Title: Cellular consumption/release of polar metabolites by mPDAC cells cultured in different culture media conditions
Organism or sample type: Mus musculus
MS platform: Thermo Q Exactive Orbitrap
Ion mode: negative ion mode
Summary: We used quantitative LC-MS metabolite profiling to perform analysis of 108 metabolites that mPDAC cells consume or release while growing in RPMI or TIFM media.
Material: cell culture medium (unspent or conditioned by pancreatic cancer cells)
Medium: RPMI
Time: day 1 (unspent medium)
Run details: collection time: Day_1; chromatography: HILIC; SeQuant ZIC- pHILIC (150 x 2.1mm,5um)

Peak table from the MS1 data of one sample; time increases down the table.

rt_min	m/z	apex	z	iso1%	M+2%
8.52	398.876	2.7e4	-	-	-
8.52	406.905	2.6e4	-	-	-
8.52	489.070	1.8e4	-	-	-
8.52	753.657	1.7e4	-	-	-
8.54	360.013	3.5e4	-	-	-
8.54	351.863	2.2e4	-	-	-
8.54	188.114	2.2e4	-	-	-
8.54	467.145	2.1e4	-	-	-
8.54	307.020	2.0e4	-	-	-
8.56	211.051	7.8e4	-	-	-
8.56	94.990	4.7e4	-	-	-
8.56	362.061	3.2e4	-	-	-
8.56	186.108	2.9e4	-	-	-
8.56	175.956	2.3e4	-	-	-
8.58	361.010	7.5e4	-	-	-
8.58	344.130	4.3e4	-	-	-
8.58	120.058	4.2e4	-	-	-
8.58	434.030	3.0e4	-	-	-
8.58	220.938	2.8e4	-	-	-
8.58	485.137	2.3e4	-	-	-
8.60	181.083	2.2e5	-	-	-
8.60	94.984	9.1e4	-	-	-
8.60	89.025	6.2e4	-	-	-
8.60	273.885	5.0e4	-	-	-
8.60	172.967	4.6e4	-	-	-
8.60	286.061	4.3e4	-	-	-
8.60	424.038	3.1e4	-	-	-
8.60	136.938	2.8e4	-	-	-
8.60	94.991	2.7e4	-	-	-
8.60	94.994	2.3e4	-	-	-
8.60	397.164	2.3e4	-	-	-
8.60	442.529	2.2e4	-	-	-
8.60	499.153	2.0e4	-	-	-
8.60	98.658	1.7e4	-	-	-
8.62	179.058	1.3e5	1	10	-
8.62	184.090	6.2e4	-	-	-
8.62	242.054	5.8e4	-	-	-
8.62	159.042	4.7e4	-	-	-
8.62	113.025	3.9e4	-	-	-
8.62	71.014	2.3e4	-	-	-
8.62	300.103	1.9e4	-	-	-
8.62	222.917	1.7e4	-	-	-
8.64	308.997	1.0e5	-	-	-
8.64	356.053	5.1e4	-	-	-
8.64	184.969	4.7e4	-	-	-
8.64	156.945	3.3e4	-	-	-
8.64	316.983	3.2e4	-	-	-
8.64	283.032	2.9e4	-	-	-
8.64	159.462	1.9e4	-	-	-
8.64	277.933	1.8e4	-	-	-
8.64	285.064	1.8e4	-	-	-
8.66	334.994	3.8e4	-	-	-
8.66	290.896	3.4e4	-	-	-
8.66	85.030	2.9e4	-	-	-
8.66	326.143	2.7e4	-	-	-
8.66	326.094	2.6e4	-	-	-
8.66	171.053	2.6e4	-	-	-
8.66	121.030	2.1e4	-	-	-
8.66	190.074	1.7e4	-	-	-
8.68	206.952	2.6e4	-	-	-
8.68	386.975	2.4e4	-	-	-
8.70	233.926	1.2e5	-	-	-
8.70	313.010	5.8e4	-	-	-
8.70	200.058	5.5e4	-	-	-
8.70	542.034	5.1e4	1	38	-
8.70	143.036	4.7e4	-	-	-
8.70	115.004	4.6e4	-	-	-
8.70	237.952	4.1e4	-	-	-
8.70	106.070	3.8e4	-	-	-
8.70	101.025	3.7e4	-	-	-
8.70	157.052	2.7e4	-	-	-
8.70	349.121	2.4e4	-	-	-
8.70	141.925	2.2e4	-	-	-
8.70	415.984	1.9e4	-	-	-
8.70	168.053	1.9e4	-	-	-
8.70	172.994	1.9e4	-	-	-
8.72	164.040	1.7e5	1	12	-
8.72	338.007	9.4e4	1	29	-
8.72	370.872	6.7e4	1	27	19
8.72	421.001	4.0e4	-	-	-
8.72	296.085	3.3e4	-	-	-
8.72	293.893	2.6e4	2	55	-
8.72	170.084	2.0e4	-	-	-
8.72	270.891	1.8e4	-	-	-
8.74	313.933	1.3e5	-	-	-
8.74	292.894	1.0e5	-	-	-
8.74	234.923	8.7e4	-	-	-
8.74	311.904	7.1e4	-	-	-
8.74	236.955	5.3e4	-	-	-
8.74	312.901	5.2e4	-	-	-
8.74	77.015	4.5e4	-	-	-
8.74	420.858	2.4e4	-	-	-
8.74	553.809	2.3e4	-	-	-
8.74	299.916	1.9e4	-	-	-
8.74	116.960	1.8e4	-	-	-
8.76	115.034	6.7e4	-	-	-
8.76	91.031	3.1e4	-	-	-
8.76	94.986	3.1e4	-	-	-
8.76	314.933	2.2e4	-	-	-
8.76	149.056	2.1e4	-	-	-
8.76	259.922	1.9e4	-	-	-
8.76	391.911	1.8e4	-	-	-
8.78	194.941	5.6e4	-	-	-
8.78	277.966	5.5e4	-	-	-
8.78	155.948	4.4e4	-	-	-
8.78	638.071	3.0e4	-	-	-
8.78	167.853	2.7e4	-	-	-
8.78	294.906	2.5e4	-	-	-
8.78	119.010	2.4e4	-	-	-
8.78	272.924	2.1e4	-	-	-
8.78	297.919	2.1e4	-	-	-
8.78	458.843	1.9e4	-	-	-
8.80	260.982	7.1e4	-	-	-
8.80	233.108	7.0e4	-	-	-
8.80	216.020	5.5e4	-	-	-
8.80	212.052	5.5e4	-	-	-
8.80	169.851	4.0e4	-	-	-
8.80	167.022	3.8e4	-	-	-
8.80	320.898	3.8e4	-	-	-
8.80	187.093	3.7e4	-	-	-
8.80	233.976	2.6e4	-	-	-
8.80	389.986	2.1e4	-	-	-
8.80	222.767	2.1e4	-	-	-
8.80	137.026	1.9e4	-	-	-
8.80	167.059	1.8e4	-	-	-
8.80	436.861	1.7e4	-	-	-
8.82	94.978	9.1e4	-	-	-
8.82	258.984	6.6e4	-	-	-
8.82	298.916	6.0e4	-	-	-
8.82	162.961	5.1e4	-	-	-
8.82	358.883	3.3e4	-	-	-
8.82	94.993	2.4e4	-	-	-
8.82	111.021	2.3e4	-	-	-
8.84	188.941	1.0e5	-	-	-
8.84	122.968	7.4e4	-	-	-
8.84	228.934	6.9e4	-	-	-
8.84	180.814	2.6e4	-	-	-
8.84	204.915	2.6e4	-	-	-
8.84	133.015	2.6e4	-	-	-
8.84	125.901	2.4e4	-	-	-
8.86	178.817	5.5e4	-	-	-
8.86	176.819	5.0e4	-	-	-
8.86	214.785	5.0e4	-	-	-
8.86	216.782	4.4e4	-	-	-
8.86	127.898	2.4e4	-	-	-
8.86	463.867	1.8e4	-	-	-
8.88	256.881	2.2e5	-	-	-
8.88	94.984	8.6e4	-	-	-
8.88	408.842	7.3e4	1	30	95
8.88	213.785	4.4e4	-	-	-
8.88	335.051	2.2e4	-	-	-
8.88	553.863	2.2e4	-	-	-
8.90	314.851	7.4e4	-	-	-
8.90	312.853	6.7e4	-	-	-
8.90	180.928	4.1e4	-	-	-
8.90	265.004	1.7e4	-	-	-
8.92	251.065	9.5e4	-	-	-
8.92	334.858	7.3e4	-	-	-
8.92	174.830	3.5e4	-	-	-
8.92	215.783	2.7e4	-	-	-
8.94	170.835	1.6e5	-	-	-
8.94	172.831	8.8e4	-	-	-
8.94	171.833	8.0e4	-	-	-
8.94	255.824	5.5e4	-	-	-
8.94	260.999	2.6e4	-	-	-
8.94	340.976	1.8e4	-	-	-
8.96	176.906	1.8e5	-	-	-
8.96	174.908	1.4e5	-	-	-
8.96	168.838	9.3e4	-	-	-
8.96	94.990	2.8e4	-	-	-
8.96	179.843	2.1e4	-	-	-
8.98	159.846	7.8e4	-	-	-
8.98	234.058	6.1e4	-	-	-
8.98	346.881	4.8e4	-	-	-
8.98	129.057	4.6e4	-	-	-
8.98	442.869	4.1e4	-	-	-
8.98	136.937	4.1e4	-	-	-
9.00	270.900	1.8e5	-	-	-
9.00	217.050	1.6e5	-	-	-
9.00	162.844	1.4e5	-	-	-
9.00	198.081	1.4e5	-	-	-
9.00	164.841	1.3e5	-	-	-
9.00	131.958	9.6e4	-	-	-
9.00	165.021	9.5e4	-	-	-
9.00	161.843	7.8e4	-	-	-
9.00	166.837	6.2e4	-	-	-
9.00	269.903	6.0e4	-	-	-
9.00	138.876	4.7e4	-	-	-
9.00	348.878	3.7e4	-	-	-
9.00	444.867	3.4e4	-	-	-
9.00	133.955	3.0e4	-	-	-
9.02	273.103	1.3e5	-	-	-
9.02	290.908	1.2e5	-	-	-
9.02	252.069	1.1e5	-	-	-
9.02	338.031	1.1e5	-	-	-
9.02	259.057	1.0e5	-	-	-
9.02	662.396	7.2e4	-	-	-
9.02	414.879	6.9e4	-	-	-
9.02	242.105	6.8e4	-	-	-
9.02	285.047	6.6e4	-	-	-
